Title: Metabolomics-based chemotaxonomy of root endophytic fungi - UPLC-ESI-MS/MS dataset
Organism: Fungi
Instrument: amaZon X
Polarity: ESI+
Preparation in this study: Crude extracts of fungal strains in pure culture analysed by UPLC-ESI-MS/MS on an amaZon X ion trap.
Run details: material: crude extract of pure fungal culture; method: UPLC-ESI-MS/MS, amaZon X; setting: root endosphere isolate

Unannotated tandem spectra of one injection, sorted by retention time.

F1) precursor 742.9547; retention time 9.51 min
298.9895: 13
447.0028: 5
461.0213: 32
462.0210: 11
463.0095: 7
707.2852: 8
723.3734: 100
724.2990: 40
725.2831: 72
726.3143: 23

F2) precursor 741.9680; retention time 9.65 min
299.0032: 15
446.9919: 5
461.0274: 9
723.3326: 100
724.2783: 45
725.2858: 13

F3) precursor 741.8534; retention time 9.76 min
284.9866: 3
298.9330: 21
316.9844: 3
447.0815: 3
460.9956: 12
463.0132: 3
707.1617: 4
707.3716: 5
723.2990: 100
724.2985: 35
725.3116: 64

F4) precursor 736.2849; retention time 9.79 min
258.9527: 7
263.0548: 31
276.9874: 100
408.2101: 4
438.9814: 11
548.2314: 5
556.2036: 9
587.8965: 4
671.3032: 4
678.0226: 4
688.2347: 4
714.0858: 4
717.1544: 6
719.4243: 5

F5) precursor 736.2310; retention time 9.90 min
233.0525: 39
263.0389: 40
277.0041: 100
555.7169: 3
556.1135: 3
556.4226: 6
556.6295: 3

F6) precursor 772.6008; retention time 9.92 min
491.9541: 5
492.9481: 4
495.9590: 7
710.1731: 15
711.0710: 3
752.3146: 6
754.2359: 100
755.1606: 43

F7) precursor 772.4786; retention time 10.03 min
477.9693: 5
491.8946: 6
492.9450: 5
495.9538: 4
496.8379: 5
523.1805: 3
611.1101: 5
699.3990: 6
710.1543: 19
711.1924: 4
752.1937: 8
753.2690: 7
754.1927: 100
755.1855: 40

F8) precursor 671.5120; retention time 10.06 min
336.9592: 11
376.8029: 9
393.0531: 11
473.9747: 18
496.2515: 10
557.1784: 9
586.3439: 8
586.9902: 8
611.2405: 8
635.3047: 8
650.9288: 13
653.2646: 100
654.0878: 26
654.2929: 23

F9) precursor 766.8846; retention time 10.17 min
247.0644: 5
264.9813: 4
278.9954: 5
291.0941: 21
309.0458: 4
334.9972: 11
343.0139: 3
485.0694: 3
529.2188: 4
617.4121: 3
623.3704: 4
705.3878: 6
749.4161: 100
750.3936: 32

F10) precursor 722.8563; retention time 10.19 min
247.1095: 4
291.0766: 17
308.9489: 3
335.0942: 8
342.9802: 3
353.0896: 3
579.2109: 5
580.2518: 3
661.3201: 5
705.3898: 100
706.3677: 21

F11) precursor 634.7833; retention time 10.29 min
235.0304: 3
291.0950: 12
299.0038: 4
334.9443: 7
335.1741: 4
491.0897: 7
529.2939: 6
617.2787: 100
618.2679: 18

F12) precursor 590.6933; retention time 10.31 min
291.0800: 17
335.0827: 4
447.0693: 11
485.1759: 7
529.1709: 4
573.3013: 100
574.2642: 20
